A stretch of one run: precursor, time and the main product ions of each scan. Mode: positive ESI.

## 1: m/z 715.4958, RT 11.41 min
m/z | RA
435.269 | 1.00
436.272 | 0.29
417.262 | 0.13
333.243 | 0.12
357.239 | 0.08
713.512 | 0.07
334.244 | 0.06
375.250 | 0.05
184.073 | 0.05
437.286 | 0.04

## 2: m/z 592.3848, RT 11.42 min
m/z | RA
416.366 | 1.00
299.059 | 0.53
285.010 | 0.52
151.074 | 0.52
355.071 | 0.32
239.093 | 0.30
191.107 | 0.25
167.054 | 0.21
417.374 | 0.19
418.996 | 0.18
150.068 | 0.16
286.009 | 0.14
356.071 | 0.13
240.093 | 0.13
135.116 | 0.13
266.993 | 0.12
152.079 | 0.12
95.083 | 0.12
283.032 | 0.11
589.438 | 0.11
221.080 | 0.10
419.991 | 0.09

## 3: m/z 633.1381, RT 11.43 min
m/z | RA
357.067 | 1.00
356.071 | 0.70
355.069 | 0.57
299.063 | 0.56
287.004 | 0.51
301.059 | 0.50
225.055 | 0.49
223.064 | 0.47
285.009 | 0.46
224.065 | 0.40
358.070 | 0.39
227.037 | 0.33
300.058 | 0.33
361.027 | 0.30
226.042 | 0.22
286.010 | 0.21
362.027 | 0.21
283.044 | 0.20
359.025 | 0.18
373.099 | 0.17
360.028 | 0.16
359.060 | 0.15

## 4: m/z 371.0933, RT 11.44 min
m/z | RA
285.011 | 1.00
299.061 | 0.52
267.001 | 0.42
268.979 | 0.36
283.032 | 0.20
286.011 | 0.18
268.001 | 0.15
287.009 | 0.14
281.052 | 0.12
300.060 | 0.08
169.032 | 0.07
269.981 | 0.07
303.025 | 0.07
149.043 | 0.06
167.056 | 0.06
301.060 | 0.06
250.961 | 0.06
284.039 | 0.05
355.066 | 0.05
151.022 | 0.04
265.010 | 0.04
225.044 | 0.04

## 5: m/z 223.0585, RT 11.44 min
m/z | RA
191.001 | 1.00
209.010 | 0.91
207.031 | 0.65
169.033 | 0.36
210.009 | 0.30
214.985 | 0.20
192.000 | 0.17
196.977 | 0.13
211.010 | 0.11
102.946 | 0.10
96.935 | 0.09
192.994 | 0.09
208.031 | 0.09
140.949 | 0.07
194.995 | 0.07
198.995 | 0.06
171.017 | 0.06
167.052 | 0.06
133.011 | 0.06
213.006 | 0.06
130.939 | 0.06
156.971 | 0.06

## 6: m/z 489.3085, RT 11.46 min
m/z | RA
429.300 | 1.00
430.293 | 0.20
121.102 | 0.16
147.113 | 0.15
119.082 | 0.12
95.083 | 0.12
173.135 | 0.11
161.133 | 0.11
353.167 | 0.10
135.116 | 0.10
307.173 | 0.10
194.160 | 0.09
263.171 | 0.09
231.209 | 0.08

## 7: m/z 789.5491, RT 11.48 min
m/z | RA
184.072 | 1.00
415.282 | 0.25
397.273 | 0.20
185.076 | 0.11
357.278 | 0.06
358.285 | 0.05
416.283 | 0.05
398.270 | 0.05
186.076 | 0.04

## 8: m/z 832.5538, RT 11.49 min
m/z | RA
313.273 | 1.00
672.496 | 0.38
262.253 | 0.28
314.278 | 0.24
422.323 | 0.23
360.228 | 0.20
280.263 | 0.18
404.315 | 0.14
673.495 | 0.11
423.330 | 0.10
654.495 | 0.08
434.266 | 0.08
832.549 | 0.06
655.486 | 0.05
281.268 | 0.04
361.230 | 0.04

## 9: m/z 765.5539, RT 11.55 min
m/z | RA
357.279 | 1.00
358.282 | 0.19
355.260 | 0.17
184.073 | 0.11
339.270 | 0.10
373.269 | 0.05
337.252 | 0.05
221.152 | 0.04
195.136 | 0.04
340.270 | 0.04
175.145 | 0.04
275.200 | 0.03
215.177 | 0.03

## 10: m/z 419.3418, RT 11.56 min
m/z | RA
177.090 | 1.00
137.058 | 0.47
150.065 | 0.16
191.108 | 0.12
178.094 | 0.10
159.077 | 0.10
175.075 | 0.10
138.065 | 0.08
121.063 | 0.07
177.059 | 0.07
163.074 | 0.06
151.080 | 0.06
295.296 | 0.05
108.045 | 0.05
203.115 | 0.05
187.109 | 0.04
189.088 | 0.04
135.080 | 0.04
96.082 | 0.04
165.055 | 0.03

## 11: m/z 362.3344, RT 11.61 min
m/z | RA
95.082 | 1.00
98.058 | 0.67
166.124 | 0.63
154.124 | 0.60
107.083 | 0.57
123.082 | 0.53
123.116 | 0.48
306.280 | 0.43
135.114 | 0.38
289.256 | 0.38
293.266 | 0.38
196.169 | 0.37
168.137 | 0.37
222.178 | 0.34
151.111 | 0.33
137.131 | 0.30
109.097 | 0.29
264.236 | 0.29
182.154 | 0.28
278.243 | 0.27
97.063 | 0.26
133.097 | 0.26

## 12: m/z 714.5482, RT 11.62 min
m/z | RA
414.300 | 1.00
357.280 | 0.25
415.307 | 0.24
215.179 | 0.23
321.256 | 0.22
339.267 | 0.16
340.271 | 0.14
133.100 | 0.12
229.156 | 0.11
158.078 | 0.11
306.207 | 0.09
202.172 | 0.09
358.280 | 0.09
201.160 | 0.08
318.205 | 0.08
229.196 | 0.08
275.201 | 0.07
433.256 | 0.07
265.260 | 0.06
216.190 | 0.06
282.282 | 0.06
189.130 | 0.06

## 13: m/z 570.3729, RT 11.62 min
m/z | RA
182.048 | 1.00
250.112 | 0.37
194.049 | 0.30
196.063 | 0.23
514.321 | 0.20
502.320 | 0.18
503.326 | 0.10
184.046 | 0.08
183.051 | 0.07
515.323 | 0.05
312.320 | 0.05
284.299 | 0.03

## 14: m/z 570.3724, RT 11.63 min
m/z | RA
182.049 | 1.00
250.110 | 0.38
196.064 | 0.32
194.049 | 0.27
514.323 | 0.23
502.322 | 0.19
515.322 | 0.13
503.325 | 0.07
251.111 | 0.05
183.052 | 0.05
184.044 | 0.05
195.054 | 0.05
197.065 | 0.04
284.297 | 0.04
568.564 | 0.04
516.318 | 0.03
252.107 | 0.03

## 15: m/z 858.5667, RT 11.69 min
m/z | RA
339.288 | 1.00
698.513 | 0.36
422.324 | 0.26
262.253 | 0.26
340.295 | 0.24
360.230 | 0.22
680.504 | 0.22
280.262 | 0.17
423.326 | 0.13
699.508 | 0.12
404.319 | 0.10
681.508 | 0.08
263.257 | 0.08
434.269 | 0.06
184.071 | 0.06
337.274 | 0.05
700.503 | 0.05
341.290 | 0.05
362.245 | 0.04
518.500 | 0.04
338.278 | 0.04
490.217 | 0.04

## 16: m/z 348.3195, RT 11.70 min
m/z | RA
166.122 | 1.00
138.087 | 0.95
112.074 | 0.84
187.076 | 0.64
109.050 | 0.44
165.973 | 0.44
154.117 | 0.43
205.143 | 0.40
121.101 | 0.39

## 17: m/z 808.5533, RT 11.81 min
m/z | RA
184.073 | 1.00
313.273 | 0.57
398.328 | 0.15
238.250 | 0.15
648.503 | 0.11
336.226 | 0.08
256.263 | 0.08
146.982 | 0.07
624.504 | 0.05
630.488 | 0.05
648.446 | 0.05
806.568 | 0.05
314.277 | 0.05
185.076 | 0.04
239.255 | 0.04
124.998 | 0.04
410.263 | 0.03
380.316 | 0.03
649.508 | 0.03
601.526 | 0.03

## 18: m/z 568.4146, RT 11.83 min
m/z | RA
145.100 | 1.00
157.100 | 0.78
197.131 | 0.69
159.113 | 0.66
209.132 | 0.57
173.133 | 0.50
183.116 | 0.47
211.147 | 0.45
171.118 | 0.43
175.147 | 0.43
133.099 | 0.40
185.132 | 0.38
187.144 | 0.37
169.104 | 0.33
147.112 | 0.33
143.084 | 0.32
119.085 | 0.30
107.084 | 0.30
223.148 | 0.27
131.083 | 0.27
195.114 | 0.26
121.101 | 0.23

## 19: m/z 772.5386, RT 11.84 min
m/z | RA
362.304 | 1.00
363.309 | 0.23
313.275 | 0.13
184.073 | 0.10
255.212 | 0.06
142.084 | 0.05
712.587 | 0.05
713.586 | 0.05
460.280 | 0.04
364.315 | 0.04
380.315 | 0.04
754.536 | 0.03

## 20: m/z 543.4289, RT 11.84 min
m/z | RA
165.091 | 1.00
256.262 | 0.20
166.095 | 0.14
257.271 | 0.11
311.295 | 0.09
284.297 | 0.08
312.311 | 0.05
95.039 | 0.05
283.262 | 0.05
418.373 | 0.05
284.269 | 0.05
177.168 | 0.05
541.544 | 0.04
123.038 | 0.04

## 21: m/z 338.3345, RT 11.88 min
m/z | RA
135.115 | 1.00
97.100 | 0.98
282.279 | 0.97
149.131 | 0.96
121.099 | 0.94
109.100 | 0.83
107.083 | 0.81
95.084 | 0.78
111.115 | 0.72
100.073 | 0.67
111.077 | 0.65
93.069 | 0.52
321.315 | 0.50
114.090 | 0.48
97.063 | 0.46
125.095 | 0.42
303.304 | 0.41
128.107 | 0.39
91.053 | 0.35
163.149 | 0.33
191.180 | 0.29
296.327 | 0.29

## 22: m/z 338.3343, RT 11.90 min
m/z | RA
135.115 | 1.00
121.099 | 0.94
149.131 | 0.69
100.074 | 0.69
107.084 | 0.66
97.099 | 0.65
95.084 | 0.63
109.099 | 0.56
114.090 | 0.56
111.079 | 0.56
93.068 | 0.48
97.063 | 0.47
111.115 | 0.41
303.305 | 0.36
296.331 | 0.35
125.094 | 0.33
163.148 | 0.30
321.315 | 0.29
123.114 | 0.28
139.109 | 0.27
142.121 | 0.26
128.106 | 0.22

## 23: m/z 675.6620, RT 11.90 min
m/z | RA
338.341 | 1.00
321.313 | 0.31
339.345 | 0.22
303.304 | 0.21
322.319 | 0.08
184.073 | 0.06
212.199 | 0.06
114.089 | 0.05
149.132 | 0.05
111.116 | 0.05
226.217 | 0.05
163.145 | 0.05
198.183 | 0.05
121.099 | 0.05
135.116 | 0.05
184.168 | 0.04
304.308 | 0.04
170.153 | 0.04
156.138 | 0.04
109.100 | 0.04
240.232 | 0.04
97.100 | 0.03

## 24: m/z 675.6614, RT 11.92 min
m/z | RA
338.341 | 1.00
321.314 | 0.29
339.345 | 0.22
303.304 | 0.21
149.131 | 0.09
322.318 | 0.08
135.116 | 0.08
111.115 | 0.06
198.185 | 0.05
212.201 | 0.05
97.100 | 0.05
184.168 | 0.05
114.090 | 0.05
226.217 | 0.05
170.153 | 0.05
109.098 | 0.05
304.306 | 0.05
156.137 | 0.04
121.100 | 0.04
142.122 | 0.04
163.147 | 0.04
128.104 | 0.04

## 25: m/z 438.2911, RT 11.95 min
m/z | RA
420.292 | 1.00
438.297 | 0.42
198.055 | 0.41
200.068 | 0.34
186.053 | 0.33
421.297 | 0.27
216.067 | 0.23
172.078 | 0.10
201.078 | 0.07
238.086 | 0.06
123.080 | 0.05
308.165 | 0.05
350.214 | 0.05
310.188 | 0.05
199.061 | 0.05
237.108 | 0.05
196.078 | 0.05
147.114 | 0.05
240.102 | 0.04
177.088 | 0.04
123.115 | 0.04
172.121 | 0.04

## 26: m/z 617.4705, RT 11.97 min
m/z | RA
617.473 | 1.00
540.010 | 0.81
335.216 | 0.60
558.016 | 0.36
336.219 | 0.30
477.982 | 0.29
195.095 | 0.24
339.245 | 0.23
289.937 | 0.23
415.974 | 0.21
455.992 | 0.19
475.989 | 0.18
337.227 | 0.17
393.975 | 0.17
615.468 | 0.13
317.212 | 0.12
291.937 | 0.12
411.990 | 0.12
413.982 | 0.10
149.131 | 0.10
309.953 | 0.10
457.973 | 0.09

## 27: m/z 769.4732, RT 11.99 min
m/z | RA
362.305 | 1.00
184.073 | 0.59
491.260 | 0.41
519.300 | 0.20
142.082 | 0.15
363.311 | 0.13
492.259 | 0.09
313.277 | 0.08
119.086 | 0.08
493.259 | 0.07
362.242 | 0.06
133.099 | 0.05
659.539 | 0.05
87.044 | 0.05
767.512 | 0.05
712.596 | 0.05
120.079 | 0.04
533.146 | 0.04
255.209 | 0.04
380.313 | 0.04
131.082 | 0.04

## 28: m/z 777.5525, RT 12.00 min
m/z | RA
184.074 | 1.00
462.269 | 0.61
363.312 | 0.61
364.309 | 0.51
362.311 | 0.43
775.575 | 0.36
597.494 | 0.34
356.062 | 0.33
146.981 | 0.31
355.069 | 0.31
255.203 | 0.30
319.247 | 0.30
197.108 | 0.29
209.074 | 0.26
399.327 | 0.26
133.101 | 0.26
365.311 | 0.26
439.300 | 0.25

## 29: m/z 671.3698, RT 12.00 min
m/z | RA
308.294 | 1.00
318.053 | 0.19
309.297 | 0.17
286.029 | 0.16
364.095 | 0.15
346.086 | 0.09
288.026 | 0.08
320.047 | 0.05
310.304 | 0.04
285.997 | 0.04
407.134 | 0.03

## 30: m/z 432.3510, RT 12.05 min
m/z | RA
191.106 | 1.00
151.074 | 0.30
164.080 | 0.21
189.090 | 0.18
192.109 | 0.14
205.121 | 0.10
152.080 | 0.10
177.090 | 0.09
135.077 | 0.05
165.089 | 0.04
176.084 | 0.04
203.105 | 0.04
123.077 | 0.03
109.100 | 0.03
217.120 | 0.03

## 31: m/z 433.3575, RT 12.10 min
m/z | RA
191.105 | 1.00
151.074 | 0.50
164.083 | 0.28
189.089 | 0.17
192.109 | 0.14
152.080 | 0.13
173.093 | 0.07
205.121 | 0.07
135.078 | 0.06
177.089 | 0.06
165.087 | 0.06
190.096 | 0.04
217.120 | 0.03
203.105 | 0.03
176.081 | 0.03
163.109 | 0.03

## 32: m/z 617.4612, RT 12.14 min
m/z | RA
335.220 | 1.00
540.006 | 0.87
477.985 | 0.68
339.248 | 0.44
336.217 | 0.38
455.990 | 0.26
393.972 | 0.25
290.922 | 0.20
558.006 | 0.20
475.995 | 0.19
331.954 | 0.19
413.976 | 0.18
415.967 | 0.17
352.945 | 0.16
317.206 | 0.16
289.947 | 0.16
351.969 | 0.14
255.114 | 0.13
337.236 | 0.13
125.991 | 0.12
457.989 | 0.11
149.134 | 0.11

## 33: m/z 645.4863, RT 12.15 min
m/z | RA
645.490 | 1.00
643.505 | 0.05
284.187 | 0.04
227.085 | 0.03
301.218 | 0.03
591.350 | 0.03
205.124 | 0.03
121.098 | 0.03
195.007 | 0.03
333.299 | 0.03
278.224 | 0.03
287.222 | 0.03

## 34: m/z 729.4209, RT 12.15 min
m/z | RA
184.072 | 1.00
685.433 | 0.18
686.439 | 0.12
414.299 | 0.09
339.268 | 0.08
181.087 | 0.06
195.001 | 0.05
449.205 | 0.05
201.172 | 0.05
147.116 | 0.05
107.088 | 0.04
209.079 | 0.04
596.480 | 0.04
195.093 | 0.04
688.440 | 0.04

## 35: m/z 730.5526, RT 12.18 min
m/z | RA
184.073 | 1.00
414.304 | 0.29
415.309 | 0.15
304.192 | 0.08
185.076 | 0.07
321.261 | 0.07
243.210 | 0.06
231.173 | 0.05
686.433 | 0.05
229.157 | 0.05
203.176 | 0.05
158.077 | 0.04
149.135 | 0.04
339.267 | 0.04
685.420 | 0.04
311.144 | 0.04
132.105 | 0.04
187.153 | 0.04
263.231 | 0.04
125.135 | 0.03
617.451 | 0.03
253.147 | 0.03

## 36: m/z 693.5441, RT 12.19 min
m/z | RA
552.533 | 1.00
553.540 | 0.39
308.292 | 0.11
554.536 | 0.08
326.299 | 0.08
264.272 | 0.07
373.274 | 0.07
409.259 | 0.07
181.082 | 0.07
691.488 | 0.06
243.212 | 0.06
341.156 | 0.06
111.110 | 0.06
435.274 | 0.06
268.276 | 0.06
321.160 | 0.06
691.436 | 0.06
133.099 | 0.06
213.165 | 0.06
673.350 | 0.06
522.519 | 0.05
112.008 | 0.05

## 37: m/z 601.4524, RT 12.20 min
m/z | RA
599.447 | 1.00
135.119 | 0.55
285.188 | 0.43
321.179 | 0.35

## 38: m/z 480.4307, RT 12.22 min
m/z | RA
208.205 | 1.00
209.206 | 0.19
196.204 | 0.16
226.215 | 0.13

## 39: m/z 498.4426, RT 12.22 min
m/z | RA
208.205 | 1.00
196.206 | 0.26
209.208 | 0.17
226.215 | 0.15
197.208 | 0.04

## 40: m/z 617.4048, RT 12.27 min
m/z | RA
540.003 | 1.00
195.097 | 0.84
257.153 | 0.84
339.256 | 0.66
558.012 | 0.58
335.215 | 0.57
477.983 | 0.56
285.144 | 0.33
475.992 | 0.33
393.976 | 0.28
373.970 | 0.22
163.040 | 0.21
274.933 | 0.21
289.944 | 0.20
615.450 | 0.19
413.981 | 0.18
340.258 | 0.18
239.144 | 0.17
337.235 | 0.17
455.988 | 0.17
235.098 | 0.16
177.050 | 0.15

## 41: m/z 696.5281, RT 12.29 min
m/z | RA
262.252 | 1.00
552.535 | 0.49
553.542 | 0.30
516.483 | 0.16
250.256 | 0.14
280.262 | 0.14
263.258 | 0.13
622.045 | 0.13
524.497 | 0.11
554.544 | 0.11
696.525 | 0.10
233.224 | 0.09
694.464 | 0.09
534.529 | 0.09
693.515 | 0.08
504.478 | 0.07
693.411 | 0.06
694.529 | 0.06
245.126 | 0.06
522.531 | 0.06
525.503 | 0.05

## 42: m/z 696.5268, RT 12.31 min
m/z | RA
262.253 | 1.00
263.258 | 0.20
553.533 | 0.14
250.255 | 0.11
552.524 | 0.11
280.264 | 0.09
516.474 | 0.08
518.494 | 0.07
281.271 | 0.06
272.259 | 0.05
524.513 | 0.05
622.035 | 0.04
263.222 | 0.04
693.537 | 0.03
121.103 | 0.03
517.481 | 0.03
147.115 | 0.03

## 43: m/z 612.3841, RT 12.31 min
m/z | RA
182.048 | 1.00
250.113 | 0.48
612.392 | 0.34
196.066 | 0.25
544.327 | 0.25
556.333 | 0.24
194.048 | 0.20
183.048 | 0.11
545.329 | 0.11
557.340 | 0.10
251.118 | 0.05
335.221 | 0.05
546.338 | 0.04
502.316 | 0.04
147.118 | 0.03

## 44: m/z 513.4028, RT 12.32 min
m/z | RA
256.259 | 1.00
283.260 | 0.66
284.266 | 0.34
311.298 | 0.28
105.068 | 0.21
257.279 | 0.20
511.287 | 0.19

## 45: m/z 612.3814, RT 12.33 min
m/z | RA
182.049 | 1.00
250.112 | 0.26
196.065 | 0.24
544.330 | 0.23
556.332 | 0.21
194.050 | 0.12
545.335 | 0.09
557.332 | 0.08
184.045 | 0.05
251.112 | 0.04
183.051 | 0.04
197.069 | 0.04

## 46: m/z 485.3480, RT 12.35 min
m/z | RA
228.229 | 1.00
283.261 | 0.81
219.058 | 0.33
150.127 | 0.17
223.094 | 0.17
256.264 | 0.16
284.268 | 0.15

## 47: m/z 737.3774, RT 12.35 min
m/z | RA
342.277 | 1.00
705.362 | 0.32
286.025 | 0.26
343.280 | 0.20
318.054 | 0.17
706.374 | 0.15
346.085 | 0.11
707.363 | 0.09
287.029 | 0.09
288.025 | 0.08
320.048 | 0.06
319.054 | 0.05
708.365 | 0.04

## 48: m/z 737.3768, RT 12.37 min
m/z | RA
342.278 | 1.00
343.284 | 0.25
705.363 | 0.22
286.023 | 0.19
318.053 | 0.15
443.353 | 0.12
346.080 | 0.09
735.541 | 0.08
288.020 | 0.08
707.366 | 0.08
320.055 | 0.07
95.085 | 0.06
353.162 | 0.06
621.409 | 0.06
147.120 | 0.05
133.083 | 0.05
287.023 | 0.05
184.073 | 0.05
185.075 | 0.05
348.075 | 0.05
356.155 | 0.05
706.365 | 0.05

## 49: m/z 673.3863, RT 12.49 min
m/z | RA
308.293 | 1.00
334.085 | 0.16
309.293 | 0.14
184.076 | 0.11
156.136 | 0.11
316.076 | 0.09
309.243 | 0.06
644.367 | 0.05
358.276 | 0.05
171.123 | 0.05
200.169 | 0.05
149.135 | 0.04
643.372 | 0.04
105.069 | 0.04
641.371 | 0.04
671.520 | 0.04
318.075 | 0.04
288.031 | 0.04
131.083 | 0.04
357.272 | 0.04
320.061 | 0.04
335.060 | 0.04

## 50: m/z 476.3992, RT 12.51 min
m/z | RA
137.058 | 1.00
307.112 | 0.14
154.088 | 0.12
251.043 | 0.10
340.364 | 0.07
474.402 | 0.06
112.084 | 0.06
255.074 | 0.05
109.063 | 0.05

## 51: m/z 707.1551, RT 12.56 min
m/z | RA
299.063 | 1.00
357.063 | 0.89
551.331 | 0.84
595.472 | 0.76
495.263 | 0.70
223.064 | 0.64
355.073 | 0.63
287.009 | 0.62
356.075 | 0.58
607.386 | 0.54
134.982 | 0.54
224.066 | 0.52
596.468 | 0.49
300.065 | 0.48
285.010 | 0.48
359.029 | 0.47
184.075 | 0.45
597.475 | 0.44
225.044 | 0.42
361.026 | 0.41
373.104 | 0.38
358.066 | 0.38

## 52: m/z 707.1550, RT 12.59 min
m/z | RA
357.068 | 1.00
356.069 | 0.76
355.069 | 0.74
223.064 | 0.62
361.025 | 0.53
299.064 | 0.51
287.007 | 0.48
301.061 | 0.43
360.030 | 0.42
225.052 | 0.37
285.009 | 0.37
224.064 | 0.36
358.071 | 0.34
359.025 | 0.32
300.062 | 0.31
286.009 | 0.23
431.088 | 0.22
371.102 | 0.19
134.980 | 0.19
359.065 | 0.17
167.054 | 0.16
373.096 | 0.14

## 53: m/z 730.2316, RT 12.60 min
m/z | RA
184.072 | 1.00
686.441 | 0.14
355.067 | 0.12
687.451 | 0.09
281.052 | 0.09
360.032 | 0.08
359.021 | 0.08
134.982 | 0.07
357.075 | 0.07
727.510 | 0.07
239.095 | 0.06
361.024 | 0.06
185.080 | 0.06
617.447 | 0.06
431.075 | 0.06
371.101 | 0.05
225.045 | 0.05
595.469 | 0.05
669.478 | 0.05
301.252 | 0.05
728.467 | 0.05
181.080 | 0.05

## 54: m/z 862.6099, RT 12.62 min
m/z | RA
264.268 | 1.00
520.508 | 0.36
265.272 | 0.19
282.279 | 0.14
521.511 | 0.14
502.500 | 0.10
252.267 | 0.10
844.613 | 0.08
503.502 | 0.06
490.498 | 0.04
522.512 | 0.04

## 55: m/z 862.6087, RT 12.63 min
m/z | RA
264.267 | 1.00
520.508 | 0.37
282.277 | 0.15
265.271 | 0.15
521.512 | 0.12
252.267 | 0.09
502.497 | 0.07
844.613 | 0.05

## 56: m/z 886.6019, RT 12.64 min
m/z | RA
494.325 | 1.00
884.606 | 0.68
495.329 | 0.26
357.278 | 0.15
341.285 | 0.15
886.609 | 0.12
496.337 | 0.06
323.274 | 0.05
358.281 | 0.04
850.593 | 0.03
492.318 | 0.03
494.246 | 0.03

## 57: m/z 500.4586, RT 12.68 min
m/z | RA
228.232 | 1.00
210.222 | 1.00
482.463 | 0.37
229.234 | 0.35
483.459 | 0.23
198.222 | 0.20
95.085 | 0.17
254.237 | 0.10
484.460 | 0.09
237.110 | 0.09
121.060 | 0.09
464.446 | 0.08
434.444 | 0.08
209.073 | 0.08
465.455 | 0.06
272.251 | 0.06
211.229 | 0.06
223.099 | 0.06
109.101 | 0.06
246.158 | 0.05

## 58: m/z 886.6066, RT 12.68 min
m/z | RA
494.325 | 1.00
884.611 | 0.36
341.284 | 0.20
495.328 | 0.18
357.279 | 0.18
886.619 | 0.12
323.272 | 0.10
627.539 | 0.08
358.280 | 0.06
177.164 | 0.06
236.092 | 0.06
154.045 | 0.05
850.593 | 0.05
195.134 | 0.05
136.040 | 0.04
494.257 | 0.04
177.131 | 0.04
342.292 | 0.04
851.600 | 0.04
330.171 | 0.03
135.115 | 0.03

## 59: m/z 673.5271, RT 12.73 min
m/z | RA
355.263 | 1.00
309.257 | 0.50
337.251 | 0.35
356.265 | 0.25
245.152 | 0.20
310.258 | 0.12
215.178 | 0.10
227.145 | 0.09
338.253 | 0.09
145.099 | 0.08
149.130 | 0.07
265.251 | 0.06
357.270 | 0.05
246.156 | 0.05
319.243 | 0.05
213.164 | 0.04
147.118 | 0.04
199.145 | 0.04
373.273 | 0.04
241.159 | 0.04
95.085 | 0.04
161.130 | 0.04

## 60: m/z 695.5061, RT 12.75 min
m/z | RA
395.252 | 1.00
552.536 | 0.78
323.254 | 0.66
553.536 | 0.44
401.268 | 0.44
693.458 | 0.38
324.256 | 0.33
121.098 | 0.27
308.299 | 0.27
396.255 | 0.26
522.516 | 0.25
319.215 | 0.22
187.152 | 0.22
634.508 | 0.22
153.048 | 0.20
375.209 | 0.19
229.049 | 0.19
692.519 | 0.19
357.267 | 0.19
203.143 | 0.19
417.254 | 0.18
311.186 | 0.18

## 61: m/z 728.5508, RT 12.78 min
m/z | RA
276.268 | 1.00
184.073 | 0.49
685.434 | 0.44
277.272 | 0.25
686.427 | 0.24
264.271 | 0.21
259.241 | 0.18
272.256 | 0.15
294.274 | 0.14
368.320 | 0.11
276.230 | 0.11
530.487 | 0.11
548.504 | 0.09
203.179 | 0.09
667.502 | 0.08
338.307 | 0.08
549.512 | 0.08
617.464 | 0.08
135.116 | 0.07
195.103 | 0.07
687.433 | 0.07
134.979 | 0.07

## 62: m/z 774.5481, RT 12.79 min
m/z | RA
313.273 | 1.00
184.072 | 0.86
364.320 | 0.55
365.325 | 0.34
314.276 | 0.21
301.255 | 0.17
496.308 | 0.16
185.084 | 0.15
454.294 | 0.14
366.331 | 0.10
123.039 | 0.09
382.335 | 0.09
104.069 | 0.09
303.267 | 0.09
149.131 | 0.09
774.559 | 0.08
121.100 | 0.08
478.306 | 0.07
86.057 | 0.06
454.199 | 0.06
113.054 | 0.06
123.076 | 0.06

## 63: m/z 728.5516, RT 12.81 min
m/z | RA
276.268 | 1.00
272.257 | 0.22
277.270 | 0.18
184.071 | 0.17
259.241 | 0.17
368.314 | 0.14
685.440 | 0.14
294.278 | 0.12
530.496 | 0.09
686.433 | 0.08
548.504 | 0.08
338.304 | 0.07
247.236 | 0.05
531.494 | 0.05
260.243 | 0.05
549.504 | 0.04
161.132 | 0.04
369.312 | 0.03
175.146 | 0.03

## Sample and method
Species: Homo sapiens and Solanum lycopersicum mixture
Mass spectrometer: maXis
Sample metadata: extract: 70/30 methanol/water, SPE Oasis HLB; material: mixture of human serum (NIST SRM 1950), human fecal extracts and tomato seedling extract; serum percent: 0
Data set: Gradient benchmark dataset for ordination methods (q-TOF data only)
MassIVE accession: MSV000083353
